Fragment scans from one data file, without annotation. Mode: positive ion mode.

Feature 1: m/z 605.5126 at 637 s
strong (>30%): 605.5102
medium (5-30%): 264.2687 265.2717 351.3666 596.9298

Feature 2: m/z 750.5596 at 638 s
strong (>30%): 88.1122

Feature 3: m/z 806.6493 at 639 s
strong (>30%): 806.6472
medium (5-30%): 184.0732
weak (<5%): 59.9523 66.9508 94.8665 189.9350 195.8912 260.0057 758.6967

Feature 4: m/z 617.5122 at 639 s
strong (>30%): 617.5099
medium (5-30%): 90.0057 99.8666 210.0554 221.8098 225.1713 573.0437

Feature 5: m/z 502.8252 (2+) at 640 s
strong (>30%): 88.1121 164.9298 284.8889 368.8264 386.8372 404.8480
medium (5-30%): 266.8784 306.8687
weak (<5%): 91.3679 382.8668

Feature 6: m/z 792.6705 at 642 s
strong (>30%): 184.0735 262.2528 264.2680
medium (5-30%): 55.9176 185.0761 186.0779 614.6274 792.6604

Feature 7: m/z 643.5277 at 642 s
strong (>30%): 643.5269
medium (5-30%): 61.5616 65.9916 75.5801 96.3639 251.1906
weak (<5%): 63.4148

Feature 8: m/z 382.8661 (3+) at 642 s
strong (>30%): 164.9300 266.8782 284.8886
medium (5-30%): 142.9481 244.8963 262.9067 364.8557
weak (<5%): 346.8443 382.8662

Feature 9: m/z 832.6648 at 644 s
strong (>30%): 832.6624
medium (5-30%): 184.0742 231.2054 342.9701 403.6934 525.5441 657.6833
weak (<5%): 59.0493 86.9401 94.0913

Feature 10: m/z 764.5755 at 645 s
strong (>30%): 102.1278
weak (<5%): 78.9515 189.8960 466.2310 559.8352 655.9341 687.6476 709.6091

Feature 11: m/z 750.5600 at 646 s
strong (>30%): 88.1121
weak (<5%): 269.0103 513.2374

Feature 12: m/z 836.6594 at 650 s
strong (>30%): 836.6578
medium (5-30%): 175.9973 184.0734 186.9596 418.4350 758.9459
weak (<5%): 63.0117

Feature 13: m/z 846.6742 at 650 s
strong (>30%): 184.0733
weak (<5%): 81.8885 113.1369 140.1416 229.1714 232.2218 613.0859 657.5358 754.6185

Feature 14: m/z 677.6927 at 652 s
strong (>30%): 677.6894
medium (5-30%): 166.1223 184.1331 242.2831 257.7765 270.3162 407.3977 408.3843 578.8217 591.1442

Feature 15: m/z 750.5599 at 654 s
strong (>30%): 88.1121

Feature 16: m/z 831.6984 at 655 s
strong (>30%): 184.0733

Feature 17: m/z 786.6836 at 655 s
strong (>30%): 184.0733 606.6190
medium (5-30%): 211.1681 284.2921 302.3061 624.6279
weak (<5%): 81.0703 101.8660 147.8591

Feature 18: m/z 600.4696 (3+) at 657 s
strong (>30%): 386.8369 404.8473 415.2540
medium (5-30%): 133.0861 177.1117 284.8889
weak (<5%): 382.8675 600.4738 941.4454 1108.0892

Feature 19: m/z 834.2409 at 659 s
strong (>30%): 184.0733 239.0953 299.0613 355.0697 356.0684 357.0669
medium (5-30%): 73.0470 221.0842 300.0615 301.0608

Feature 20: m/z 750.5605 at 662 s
strong (>30%): 88.1121
weak (<5%): 59.0493 169.1352 198.1598 308.8460

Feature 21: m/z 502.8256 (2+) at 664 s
strong (>30%): 284.8888 386.8370 404.8477
medium (5-30%): 88.1122 164.9299 266.8772 306.8697 368.8261
weak (<5%): 91.3660 262.9065

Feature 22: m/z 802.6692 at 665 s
strong (>30%): 184.0734

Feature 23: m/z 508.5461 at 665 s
strong (>30%): 508.5449
weak (<5%): 58.8486 79.3899 80.3477 377.3596

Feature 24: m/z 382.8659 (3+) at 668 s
strong (>30%): 164.9300 266.8781 284.8889
medium (5-30%): 142.9482 244.8962 262.9067
weak (<5%): 346.8441 364.8556 382.8646

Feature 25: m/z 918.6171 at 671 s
strong (>30%): 831.5856
medium (5-30%): 63.7136 67.8192 80.7847 91.3673 104.5671 130.1699 210.3035 918.6091

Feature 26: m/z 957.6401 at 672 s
strong (>30%): 654.6162 778.6081 837.6816
medium (5-30%): 415.4134 472.7477 535.5999 584.1087 705.8590 772.2506 778.4760

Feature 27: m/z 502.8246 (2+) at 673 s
strong (>30%): 88.1121 284.8880 386.8365 404.8470
medium (5-30%): 164.9295 266.8777 306.8695 368.8258
weak (<5%): 382.8660 560.2122

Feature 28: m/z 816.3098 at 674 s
strong (>30%): 184.0733
weak (<5%): 86.0964 185.0769

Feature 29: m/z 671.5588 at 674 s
strong (>30%): 671.5601
medium (5-30%): 71.0380 186.2366 382.2998

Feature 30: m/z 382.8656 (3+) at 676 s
strong (>30%): 164.9300 266.8782 284.8887
medium (5-30%): 142.9480 244.8961 262.9069 364.8540
weak (<5%): 346.8446

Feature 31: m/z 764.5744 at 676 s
strong (>30%): 102.1277
medium (5-30%): 88.1123 91.3747 269.6216
weak (<5%): 57.2203 68.7599 79.7270 105.1943 209.2819 216.5940

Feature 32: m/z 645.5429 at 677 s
strong (>30%): 645.5430
weak (<5%): 50.0458 89.0597 133.0864 157.9200 324.0836 352.7802

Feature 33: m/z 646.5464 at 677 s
strong (>30%): 646.5474
medium (5-30%): 90.1012 136.9861 441.2877 508.3807 531.0734

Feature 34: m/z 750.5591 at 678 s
strong (>30%): 88.1121
weak (<5%): 102.1279 264.2687 709.3808

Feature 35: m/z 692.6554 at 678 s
strong (>30%): 60.0446 280.2653
medium (5-30%): 72.0189 204.8007 308.2965 646.9957 660.3716

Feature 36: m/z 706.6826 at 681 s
strong (>30%): 59.0607
medium (5-30%): 533.1618
weak (<5%): 66.9838 184.0724 371.8568 506.6768

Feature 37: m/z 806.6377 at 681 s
strong (>30%): 195.0361 612.6087
medium (5-30%): 70.0344 116.9679 160.8958 264.2679 542.7526

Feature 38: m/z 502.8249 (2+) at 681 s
strong (>30%): 284.8889 386.8369 404.8470
medium (5-30%): 88.1122 164.9299 266.8778 306.8681 368.8268
weak (<5%): 382.8650 862.6078

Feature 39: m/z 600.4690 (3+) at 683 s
strong (>30%): 404.8474 415.2536
medium (5-30%): 133.0860 177.1121 386.8393 600.4661
weak (<5%): 284.8887 1159.3035 1644.5745 1661.6744

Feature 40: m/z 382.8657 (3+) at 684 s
strong (>30%): 164.9301 266.8783 284.8889
medium (5-30%): 142.9482 244.8966 262.9068 364.8543
weak (<5%): 91.3748 346.8448 382.8666

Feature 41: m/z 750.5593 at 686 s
strong (>30%): 88.1121

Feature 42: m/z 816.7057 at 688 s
strong (>30%): 184.0731
medium (5-30%): 185.0769

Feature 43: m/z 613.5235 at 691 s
strong (>30%): 143.0164
medium (5-30%): 55.0183 89.0058 161.0266 184.1885 263.2553 281.1962 527.5599 542.4395 543.4312

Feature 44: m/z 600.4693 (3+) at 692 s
strong (>30%): 386.8362 404.8469 415.2522
medium (5-30%): 133.0858 177.1119 284.8890 600.4616
weak (<5%): 404.8962 422.7895 1569.6049

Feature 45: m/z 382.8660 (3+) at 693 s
strong (>30%): 164.9301 266.8782 284.8888
medium (5-30%): 142.9481 244.8956 262.9068
weak (<5%): 346.8457 364.8553 382.8665

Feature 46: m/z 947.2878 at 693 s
strong (>30%): 72.9909 200.8954 273.1253 443.4650

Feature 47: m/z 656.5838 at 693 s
strong (>30%): 383.3155 551.4985
medium (5-30%): 71.0492 77.9919 225.8680 549.8605
weak (<5%): 88.1064

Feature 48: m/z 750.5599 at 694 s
strong (>30%): 88.1121
weak (<5%): 633.5803

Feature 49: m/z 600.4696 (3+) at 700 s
strong (>30%): 404.8477 415.2538
medium (5-30%): 133.0858 386.8365 600.4644
weak (<5%): 177.1122 221.1394 252.2687 1324.9484 1374.8594

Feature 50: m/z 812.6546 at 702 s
strong (>30%): 339.2892
medium (5-30%): 83.0854 339.3283 474.3688
weak (<5%): 59.0490 111.9231 249.9751 293.1922 351.7849 367.2235

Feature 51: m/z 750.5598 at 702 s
strong (>30%): 88.1121

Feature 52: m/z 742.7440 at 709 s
strong (>30%): 510.7639 528.7780 546.7833
medium (5-30%): 119.0394 204.1459 209.8990 294.1112 420.3941 426.8306 441.6923

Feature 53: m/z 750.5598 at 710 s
strong (>30%): 88.1121
weak (<5%): 91.9823 626.9950

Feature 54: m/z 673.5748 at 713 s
strong (>30%): 673.5749
medium (5-30%): 68.0342 157.1954 180.1641 207.0984 248.8921 276.1634 283.1514 286.9696 422.4161

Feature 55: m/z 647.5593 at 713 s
strong (>30%): 647.5571
medium (5-30%): 441.2903
weak (<5%): 57.0703 58.9605 165.8818 224.1690 249.2992 347.1784 385.2304 449.3731

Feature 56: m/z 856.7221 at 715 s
strong (>30%): 184.0730 264.2688 658.6525
medium (5-30%): 84.0746 85.9726 250.0695 292.3006

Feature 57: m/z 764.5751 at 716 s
strong (>30%): 102.1279
medium (5-30%): 150.8611 164.9793 211.8035 544.2606 687.1123
weak (<5%): 65.0812 88.9246 148.9031

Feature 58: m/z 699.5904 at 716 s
strong (>30%): 699.5903
medium (5-30%): 162.1185 197.7821 197.9955 488.2284

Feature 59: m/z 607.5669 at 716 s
strong (>30%): 607.5612
medium (5-30%): 57.0702 95.0855 96.8731 97.1014 144.9157 228.1441 349.6625 564.9898

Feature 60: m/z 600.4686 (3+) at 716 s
strong (>30%): 404.8474 415.2525
medium (5-30%): 133.0856 177.1118 284.8881 386.8361
weak (<5%): 405.7315 600.4708 799.1541 807.8470

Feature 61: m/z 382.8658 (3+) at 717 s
strong (>30%): 164.9300 266.8781 284.8887
medium (5-30%): 142.9480 244.8960 262.9070 346.8447 364.8551
weak (<5%): 382.8664

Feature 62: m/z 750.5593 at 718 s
strong (>30%): 88.1121

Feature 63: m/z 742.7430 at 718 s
strong (>30%): 510.7654 528.7772 546.7898
medium (5-30%): 151.9208 333.6674 448.8148 521.6638 526.8119 596.0198 695.7753

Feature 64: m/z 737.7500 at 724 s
strong (>30%): 88.1121
weak (<5%): 197.7912

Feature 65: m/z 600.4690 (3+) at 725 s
strong (>30%): 386.8369 404.8475 415.2536
medium (5-30%): 133.0854 177.1120 600.4648
weak (<5%): 502.8301 806.6243 1087.0959 1318.5897

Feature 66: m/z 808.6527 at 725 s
strong (>30%): 195.0357
medium (5-30%): 94.8894 127.9013 264.2690 570.8889 614.6221
weak (<5%): 67.0018

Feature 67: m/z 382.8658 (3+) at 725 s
strong (>30%): 164.9301 266.8783 284.8888
medium (5-30%): 142.9485 244.8961 262.9069
weak (<5%): 91.3672 346.8449 364.8549 382.8656

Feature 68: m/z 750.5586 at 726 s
strong (>30%): 88.1121
weak (<5%): 437.3693 543.0768 662.4975

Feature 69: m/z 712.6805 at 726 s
strong (>30%): 694.6752
medium (5-30%): 62.0584 158.9089 292.2992 310.3123 606.4062

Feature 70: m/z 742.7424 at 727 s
strong (>30%): 510.7663 528.7770 546.7868
medium (5-30%): 63.9554 89.0249 214.9222 327.1146 338.9630 448.8088 483.1991

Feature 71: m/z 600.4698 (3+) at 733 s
strong (>30%): 404.8473 415.2533
medium (5-30%): 133.0857 177.1121 284.8895 386.8380 600.4746
weak (<5%): 502.8248 832.8322 1520.8586

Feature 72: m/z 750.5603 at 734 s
strong (>30%): 88.1121
weak (<5%): 559.5488

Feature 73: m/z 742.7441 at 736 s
strong (>30%): 510.7650 528.7806 546.7870
medium (5-30%): 276.8008 312.7434 408.8160 489.2599 561.0839 584.4620

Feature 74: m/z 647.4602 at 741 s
strong (>30%): 647.4584
medium (5-30%): 264.2674 441.2925
weak (<5%): 265.2720 278.2858 347.1763 378.7584 552.7524 560.0487 645.0799

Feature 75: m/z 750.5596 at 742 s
strong (>30%): 88.1122
weak (<5%): 162.2021

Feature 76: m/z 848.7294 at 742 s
strong (>30%): 180.1016 848.7257
weak (<5%): 90.9145 300.9047 467.8693

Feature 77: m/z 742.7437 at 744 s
strong (>30%): 510.7657 528.7763 546.7852
medium (5-30%): 59.0494 252.8979 407.8487 408.8149 426.8317 536.9065 626.7528

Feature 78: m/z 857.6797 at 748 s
strong (>30%): 857.6793
medium (5-30%): 78.9136 151.8346 367.0298 664.3071

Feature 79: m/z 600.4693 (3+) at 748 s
strong (>30%): 404.8476 415.2540
medium (5-30%): 133.0854 177.1116 284.8895 386.8368 600.4648
weak (<5%): 453.5579 525.2363 683.8176

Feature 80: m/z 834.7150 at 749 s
strong (>30%): 166.0863 206.1171 834.7114
medium (5-30%): 289.2019
weak (<5%): 81.0701 154.0863 167.0704 220.1344 357.2679 417.5068

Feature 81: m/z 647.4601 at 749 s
strong (>30%): 647.4591
medium (5-30%): 264.2683 265.2731 441.2932
weak (<5%): 53.0659 65.8820 352.1919

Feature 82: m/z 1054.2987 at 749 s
strong (>30%): 239.0953 299.0609 355.0701
medium (5-30%): 221.0846 225.0427 281.0502 341.0166 359.0288 415.0362 429.0908

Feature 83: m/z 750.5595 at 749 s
strong (>30%): 88.1121
weak (<5%): 323.9437 741.0546 743.6191

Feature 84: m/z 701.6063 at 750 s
strong (>30%): 701.6022
medium (5-30%): 137.8727 331.6519
weak (<5%): 73.9764

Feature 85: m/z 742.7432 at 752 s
strong (>30%): 510.7673 528.7771 546.7881
medium (5-30%): 88.0294 130.0727 198.9015 357.7652

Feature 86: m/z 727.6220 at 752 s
strong (>30%): 727.6210
medium (5-30%): 76.0016 459.4067 537.2983 714.9326
weak (<5%): 71.0944 94.0701 131.8340

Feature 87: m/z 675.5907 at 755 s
strong (>30%): 675.5901
medium (5-30%): 67.8824 156.1719 358.9416 374.9926 395.6843 464.0188

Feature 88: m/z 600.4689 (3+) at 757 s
strong (>30%): 404.8473 415.2539
medium (5-30%): 133.0858 177.1119 386.8382 600.4615
weak (<5%): 164.9299 284.8886 1107.1476 1768.1006

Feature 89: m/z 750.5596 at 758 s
strong (>30%): 88.1121
weak (<5%): 314.2994 465.3162 675.3858 740.8940

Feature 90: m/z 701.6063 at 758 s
strong (>30%): 701.6058
weak (<5%): 59.0493 61.9591 74.9127 84.1013 279.2901

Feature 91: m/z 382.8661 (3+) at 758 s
strong (>30%): 164.9300 266.8781 284.8888
medium (5-30%): 142.9482 244.8961 262.9067 364.8548
weak (<5%): 346.8457 382.8655

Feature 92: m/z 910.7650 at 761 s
strong (>30%): 87.9003 119.0429 172.9937 197.7820 298.7495 492.9632 760.3149 786.9948 809.5996

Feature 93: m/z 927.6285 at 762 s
strong (>30%): 184.0732 927.6246
medium (5-30%): 185.0772 541.8577 806.3332
weak (<5%): 222.9670 716.2843

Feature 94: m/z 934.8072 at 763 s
strong (>30%): 601.5189 603.5325
medium (5-30%): 92.9699 236.2181 246.2547 368.0026 374.2772 472.9498 832.6018

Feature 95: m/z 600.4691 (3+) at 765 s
strong (>30%): 404.8477 415.2531
medium (5-30%): 133.0853 177.1118 386.8359 600.4701
weak (<5%): 284.8887 502.8211 828.4911 1195.2743

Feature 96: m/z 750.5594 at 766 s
strong (>30%): 88.1121
weak (<5%): 254.2961 452.3252 540.9803

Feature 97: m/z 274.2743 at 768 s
strong (>30%): 274.2739
weak (<5%): 132.1231

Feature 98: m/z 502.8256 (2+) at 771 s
strong (>30%): 88.1122 284.8891 386.8370 404.8474
medium (5-30%): 164.9299 266.8770 306.8696 368.8267
weak (<5%): 288.8592 419.6514

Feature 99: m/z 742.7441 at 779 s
strong (>30%): 510.7650 528.7784 546.7900
medium (5-30%): 85.0741 324.8084 426.8294 564.0146

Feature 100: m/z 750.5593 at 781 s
strong (>30%): 88.1122
weak (<5%): 194.1962 220.8289 396.3861 520.0104

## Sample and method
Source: Homo sapiens
Instrument: Thermo Q Exactive Orbitrap
Genotype: THEM6 knockout 1 (CRISPR)
Strain: 22Rv1
Material: prostate cancer cells
Extract: butanol-methanol 1:1
This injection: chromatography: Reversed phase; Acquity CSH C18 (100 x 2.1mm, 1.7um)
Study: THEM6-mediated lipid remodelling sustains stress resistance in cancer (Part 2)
